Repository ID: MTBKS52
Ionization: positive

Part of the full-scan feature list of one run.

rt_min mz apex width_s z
1.69 127.040 2.0e1 8 -
1.71 141.967 5.4e1 4 -
1.71 166.063 3.9e1 6 -
1.71 114.971 1.0e1 5 -
1.71 134.046 5.1e0 4 -
1.72 141.964 4.1e1 12 -
1.72 160.115 1.0e1 4 -
1.72 149.046 9.1e0 5 -
1.73 385.104 9.1e0 4 -
1.74 121.067 2.5e1 5 -
1.74 322.589 2.2e1 4 -
1.74 111.029 1.3e1 5 -
1.76 145.941 8.8e0 4 -
1.76 187.114 7.1e0 4 -
1.78 365.106 1.2e1 4 -
1.78 115.961 6.1e0 4 -
1.78 104.105 2.4e1 5 -
1.79 115.042 1.5e1 6 -
1.80 385.083 8.0e1 5 -
1.80 148.064 2.9e1 6 -
1.80 568.137 2.8e1 4 -
1.80 157.025 1.5e1 4 -
1.82 141.968 2.8e1 4 -
1.84 229.161 1.1e2 6 -
1.84 113.037 1.1e2 4 -
1.85 217.954 2.6e1 4 -
1.85 145.957 7.8e0 5 -
1.86 183.091 1.1e2 3 -
1.86 147.048 9.0e1 6 -
1.87 269.165 8.8e1 4 -
1.87 289.978 7.5e1 5 -
1.87 119.051 5.1e1 4 -
1.88 666.085 8.6e1 3 -
1.88 538.131 7.2e1 3 -
1.88 189.965 4.8e1 3 -
1.88 275.007 2.1e1 5 -
1.89 113.964 3.5e1 7 -
1.89 365.098 1.0e1 7 -
1.89 102.046 8.8e0 4 -
1.89 383.103 5.1e0 4 -
1.90 189.129 4.1e1 3 -
1.90 142.054 3.0e1 5 -
1.91 141.961 3.5e1 3 -
1.92 170.048 7.1e1 5 -
1.93 152.063 1.8e1 4 -
1.94 462.251 3.3e1 4 -
1.94 139.024 1.1e1 6 -
1.95 349.085 5.7e1 4 -
1.95 121.068 3.2e1 4 -
1.95 100.506 4.1e0 5 -
1.97 104.106 1.3e1 7 -
1.98 137.070 6.1e1 3 -
1.98 219.135 4.0e1 6 -
1.98 311.143 1.9e1 3 -
1.98 916.309 1.2e1 3 -
2.00 158.968 4.9e1 5 -
2.00 130.967 3.1e1 9 -
2.00 650.227 8.1e0 5 -
2.00 194.131 5.1e0 6 -
2.01 116.073 4.1e1 4 -
2.03 145.070 5.1e0 4 -
2.05 113.034 5.1e0 5 -
2.07 246.182 7.1e0 4 -
2.08 157.035 8.1e0 6 -
2.08 102.090 6.1e0 2 -
2.09 158.968 6.4e1 5 -
2.10 113.968 4.3e1 15 -
2.10 114.978 1.7e1 7 -
2.11 334.164 9.3e1 2 -
2.11 141.965 4.9e1 9 -
2.11 288.203 1.7e1 3 -
2.11 215.139 2.0e1 3 -
2.12 303.157 5.1e0 3 -
2.15 145.059 1.7e1 5 -
2.15 166.057 4.1e0 5 -
2.16 145.955 4.1e0 5 -
2.16 157.052 4.1e0 7 -
2.17 478.111 5.3e1 4 -
2.17 261.152 1.0e2 3 -
2.17 130.972 4.6e1 11 -
2.17 114.076 2.0e1 4 -
2.18 128.957 3.8e1 4 -
2.18 481.097 3.3e1 4 -
2.22 113.965 4.3e1 5 -
2.22 111.023 2.1e1 5 -
2.22 304.158 1.4e1 4 -
2.22 133.058 1.0e1 4 -
2.22 112.019 6.2e0 4 -
2.23 153.043 1.8e1 2 -
2.24 160.082 1.1e2 3 -
2.24 149.044 9.9e0 2 -
2.25 505.272 6.1e0 7 -
2.26 296.126 3.1e1 4 -
2.26 464.073 7.1e0 5 -
2.26 389.227 7.1e0 4 -
2.26 463.165 5.1e0 4 -
2.27 104.109 1.0e1 8 -
2.28 158.968 7.8e1 15 -
2.28 117.943 9.4e0 4 -
2.29 113.969 5.0e1 3 -
2.30 189.149 2.2e1 3 -
2.32 141.055 1.4e1 6 -
2.33 141.961 4.1e1 5 -
2.33 121.042 7.1e0 5 -
2.33 100.516 6.1e0 6 -
2.34 171.153 3.0e0 5 -
2.35 162.020 1.3e1 5 -
2.36 112.961 1.0e1 6 -
2.38 217.159 9.1e1 4 -
2.38 147.074 1.2e1 5 -
2.38 460.222 4.1e0 4 -
2.39 455.215 4.1e0 5 -
2.41 171.993 6.1e0 5 -
2.42 113.968 4.8e1 12 -
2.43 158.002 6.1e0 2 -
2.44 158.966 8.1e1 4 -
2.44 187.067 2.0e1 4 -
2.44 143.962 9.8e0 4 -
2.44 128.957 5.2e1 21 -
2.44 138.059 2.1e1 3 -
2.44 114.073 1.6e1 7 -
2.44 111.987 1.0e1 6 -
2.45 130.969 4.2e1 5 -
2.45 149.033 1.0e1 5 -
2.46 443.175 3.1e1 6 -
2.46 111.021 1.9e1 10 -
2.49 116.075 2.9e1 5 -
2.49 288.192 1.7e1 5 -
2.50 110.018 7.9e0 4 -
2.51 114.966 1.4e1 4 -
2.53 141.963 4.6e1 6 -
2.53 107.053 2.1e1 4 -
2.54 149.059 4.8e1 3 -
2.55 137.064 5.1e1 4 -
2.56 112.968 8.7e0 6 -
2.58 478.225 1.3e1 2 -
2.59 434.162 7.3e1 4 -
2.59 745.370 5.9e1 6 -
2.59 287.150 3.0e0 4 -
2.60 111.985 1.4e1 5 -
2.60 104.108 6.1e0 5 -
2.61 130.970 4.9e1 10 -
2.61 206.051 3.0e1 3 -
2.62 317.190 3.7e1 3 -
2.63 169.058 4.5e1 3 -
2.64 203.142 8.4e1 3 -
2.64 129.031 5.1e0 4 -
2.65 261.050 7.6e1 4 -
2.65 137.986 4.1e0 6 -
2.66 128.967 2.5e1 4 -
2.67 141.962 4.3e1 8 -
2.67 391.203 1.0e1 5 -
2.67 184.981 5.1e0 3 -
2.67 100.013 3.0e0 4 -
2.69 114.075 1.5e1 8 -
2.70 221.131 7.8e1 3 -
2.70 422.164 5.5e1 4 -
2.70 202.108 4.9e1 4 -
2.70 215.150 7.1e0 6 -
2.71 319.054 1.1e1 4 -
2.71 247.096 6.7e0 3 -
2.71 102.093 5.1e0 5 -
2.74 145.944 1.2e1 5 -
2.76 163.102 8.0e0 4 -
2.77 159.035 2.8e1 3 -
2.77 158.087 2.2e1 3 -
2.77 114.079 1.2e1 5 -
2.77 139.008 8.8e0 5 -
2.77 112.962 6.1e0 3 -
2.77 404.159 1.1e2 2 -
2.77 308.095 1.0e2 5 -
2.77 175.044 5.1e0 6 -
2.77 139.998 4.1e0 3 -
2.78 331.013 2.3e1 4 -
2.79 113.966 5.4e1 20 -
2.79 259.043 4.5e1 6 -
2.79 130.973 3.7e1 5 -
2.79 419.243 5.1e0 4 -
2.82 346.199 2.6e1 5 -
2.83 110.014 9.9e0 6 -
2.86 141.962 4.4e1 4 -
2.88 231.176 8.5e1 3 -
2.88 116.071 1.1e1 3 -
2.88 333.092 4.1e0 5 -
2.88 128.956 4.6e1 13 -
2.88 374.111 4.0e0 4 -
2.89 111.025 2.3e1 3 -
2.91 112.014 9.3e0 5 -
2.91 155.004 9.1e0 3 -
2.92 158.967 8.5e1 20 -
2.92 243.142 7.2e1 3 -
2.92 135.107 6.7e1 3 -
2.93 335.122 6.7e1 3 -
2.93 320.140 3.4e1 4 -
2.93 175.052 5.1e0 3 -
2.93 168.070 2.8e1 3 -
2.93 114.089 7.1e0 4 -
2.94 111.022 3.0e1 2 -
2.95 113.966 4.3e1 7 -
2.95 365.153 1.5e1 5 -
2.96 359.230 3.1e1 3 -
2.96 377.198 4.1e0 4 -
2.97 130.969 5.3e1 7 -
2.97 141.960 3.1e1 7 -
2.98 374.307 1.8e1 3 -
2.99 110.025 8.1e0 9 -
2.99 156.963 8.1e0 8 -
2.99 157.043 6.3e0 5 -
3.00 330.215 9.3e0 3 -
3.01 159.985 7.8e0 4 -
3.04 158.966 9.1e1 7 -
3.04 113.969 5.2e1 9 -
3.04 126.959 5.1e0 4 -
3.04 129.104 3.0e0 4 -
3.04 159.963 9.1e0 3 -
3.04 169.999 5.1e0 5 -
3.05 112.010 9.1e0 3 -
3.05 470.107 5.8e0 3 -
3.07 231.174 1.0e2 3 -
3.07 229.163 9.8e1 5 -
3.07 113.965 5.1e1 7 -
3.09 116.070 1.9e1 5 -
3.09 156.978 9.4e0 4 -
3.10 446.255 1.0e1 4 -
3.10 158.965 8.2e1 10 -
3.10 507.235 3.0e0 3 -
3.11 300.170 4.1e0 4 -
3.12 379.148 2.5e1 6 -
3.12 306.158 8.5e0 4 -
3.14 182.966 1.2e1 4 -
3.14 405.126 8.1e0 3 -
3.15 886.269 1.2e1 6 -
3.16 115.966 1.1e1 3 -
3.17 110.022 1.1e1 6 -
3.17 120.083 8.1e0 4 -
3.18 102.093 9.1e0 4 -
3.21 171.988 1.1e1 5 -
3.21 110.016 8.1e0 7 -
3.21 100.513 4.5e0 3 -
3.21 207.073 6.2e1 3 -
3.21 831.162 1.8e1 2 -
3.22 483.050 7.2e1 3 -
3.22 787.184 5.8e1 2 -
3.23 484.071 2.4e1 3 -
3.24 186.961 2.2e1 3 -
3.24 302.123 2.1e1 3 -
3.25 141.963 4.5e1 6 -
3.26 139.980 7.1e0 3 -
3.27 174.094 5.1e0 3 -
3.28 540.215 1.1e1 5 -
3.28 115.961 6.1e0 3 -
3.29 381.192 1.3e1 4 -
3.29 114.981 1.2e1 5 -
3.30 284.201 7.0e0 4 -
3.31 158.968 8.7e1 12 -
3.31 295.126 3.4e1 3 -
3.31 437.213 6.1e0 3 -
3.32 128.955 4.7e1 10 -
3.32 154.995 1.3e1 5 -
3.32 169.987 9.1e0 5 -
3.33 111.984 1.9e1 7 -
3.34 759.215 1.9e1 2 -
3.34 558.332 1.1e1 4 -
3.35 730.170 7.0e1 3 -
3.35 227.176 2.6e1 4 -
3.37 112.018 1.1e1 5 -
3.37 581.161 3.0e1 3 -
3.38 141.961 3.2e1 6 -
3.39 114.084 2.6e1 4 -
3.39 743.213 1.1e1 4 -
3.41 341.140 5.0e1 4 -
3.42 141.966 4.6e1 15 -
3.43 128.959 4.9e1 4 -
3.43 111.022 3.3e1 15 -
3.43 193.097 2.3e1 4 -
3.43 177.074 7.1e0 5 -
3.44 112.026 7.6e0 5 -
3.46 227.184 1.7e1 5 -
3.46 359.141 1.1e1 4 -
3.48 377.177 1.5e1 3 -
3.48 404.193 8.1e0 6 -
3.48 374.232 3.9e1 3 -
3.49 113.967 4.8e1 17 -
3.49 117.944 8.5e0 5 -
3.50 115.964 8.5e0 8 -
3.51 182.977 8.9e0 4 -
3.53 172.002 1.0e1 4 -
3.53 100.513 7.1e0 3 -
3.54 163.101 5.4e1 4 -
3.55 334.041 6.7e1 3 -
3.55 743.203 5.4e1 2 -
3.55 127.081 4.9e1 3 -
3.55 113.970 4.9e1 5 -
3.56 139.040 1.9e1 2 -
3.56 112.015 1.3e1 5 -
3.57 377.170 2.6e1 4 -
3.58 420.111 8.1e0 5 -
3.59 147.053 1.9e1 5 -
3.59 773.224 1.2e1 3 -
3.60 1215.237 9.2e1 3 -
3.60 1184.298 1.9e1 4 -
3.61 130.166 3.9e1 3 -
3.61 459.128 6.1e0 4 -
3.63 693.082 4.3e1 3 -
3.63 149.031 1.2e1 4 -
3.64 158.970 8.6e1 5 -
3.64 111.982 1.7e1 5 -
3.64 127.040 6.1e0 5 -
3.65 727.221 7.4e1 3 -
3.65 431.096 2.1e1 5 -
3.66 186.968 2.7e1 5 -
3.68 141.965 4.3e1 4 -
3.75 110.023 8.6e0 5 -
3.75 158.967 9.8e1 9 -
3.76 113.967 6.2e1 14 1
3.76 130.971 5.2e1 48 -
3.76 145.934 1.1e1 4 -
3.77 433.119 5.7e1 2 -
3.77 635.145 3.8e1 4 -
3.78 743.218 5.1e1 3 -
3.79 597.172 1.0e2 6 1
3.79 158.010 8.1e0 5 -
3.81 473.251 4.5e1 3 -
3.81 186.953 1.8e1 3 -
3.85 603.139 1.0e2 6 -
3.85 634.066 8.2e1 6 -
3.85 263.137 1.1e1 4 -
3.86 579.138 1.1e2 4 -
3.87 637.128 1.3e1 4 -
3.88 341.151 6.3e1 3 -
3.88 1184.251 5.7e1 4 -
3.91 723.094 5.6e1 4 -
3.91 1229.241 3.6e1 3 -
3.92 209.159 1.0e2 2 -
3.92 666.096 5.4e1 4 -
3.92 644.167 8.4e1 3 -
3.93 447.106 7.5e1 4 -
3.93 641.137 1.1e1 4 -
3.96 589.319 1.4e1 4 -
3.97 141.966 4.1e1 4 -
3.97 111.025 3.7e1 5 -
3.97 622.220 1.2e1 4 -
3.98 648.079 7.4e0 3 -
3.99 130.971 5.2e1 4 -
3.99 186.956 1.9e1 4 -
3.99 425.160 9.5e0 5 -
4.00 632.297 1.4e1 3 -
4.02 191.150 6.1e1 2 -
4.02 227.170 2.5e1 2 -
4.03 113.966 5.1e1 12 -
4.03 155.071 4.0e1 4 -
4.03 111.021 2.7e1 9 -
4.04 272.120 5.9e1 4 -
4.05 572.298 1.2e1 4 -
4.06 597.157 2.4e1 4 -
4.09 114.090 7.1e0 4 -
4.10 113.962 3.5e1 5 -
4.10 141.966 3.1e1 6 -
4.11 151.042 8.3e1 3 -
4.11 169.056 2.6e1 3 -
4.13 589.608 9.4e0 3 -
4.15 1151.308 1.0e2 3 -
4.15 618.072 9.0e1 4 -
4.15 603.117 5.3e1 3 -
4.15 667.102 1.6e1 4 -
4.18 112.013 1.3e1 8 -
4.19 207.106 1.6e1 3 -
4.19 112.023 1.2e1 5 -
4.19 727.211 9.1e0 4 -
4.20 113.965 4.8e1 6 -
4.21 128.954 4.2e1 8 -
4.21 111.023 3.2e1 4 -
4.22 111.983 1.6e1 4 -
4.24 141.969 4.0e1 5 -
4.24 159.968 1.1e1 3 -
4.24 156.981 1.0e1 4 -
4.25 130.972 4.2e1 4 -
4.25 128.950 2.7e1 5 -
4.26 650.093 5.5e1 6 -
4.26 633.121 5.2e1 6 -
4.27 1213.320 5.0e1 4 -
4.29 599.156 7.6e1 5 -
4.30 1212.324 7.8e1 3 -
4.30 651.102 7.0e1 4 -
4.30 1248.233 1.2e1 3 -
4.30 209.090 1.7e1 6 -
4.33 139.988 7.1e0 3 -
4.36 113.967 5.0e1 4 -
4.36 186.966 2.7e1 4 -
4.37 395.101 6.0e1 3 -
4.37 612.119 1.1e1 3 -
4.37 110.024 9.0e0 5 -
4.38 197.086 9.1e1 3 -
4.39 105.035 6.0e1 4 -
4.40 771.228 9.4e1 3 -
4.40 302.210 9.1e0 4 -
4.41 627.474 1.1e2 5 -
4.41 1874.388 9.9e1 3 -
4.43 841.138 2.8e1 4 -
4.43 1247.316 2.4e1 4 -
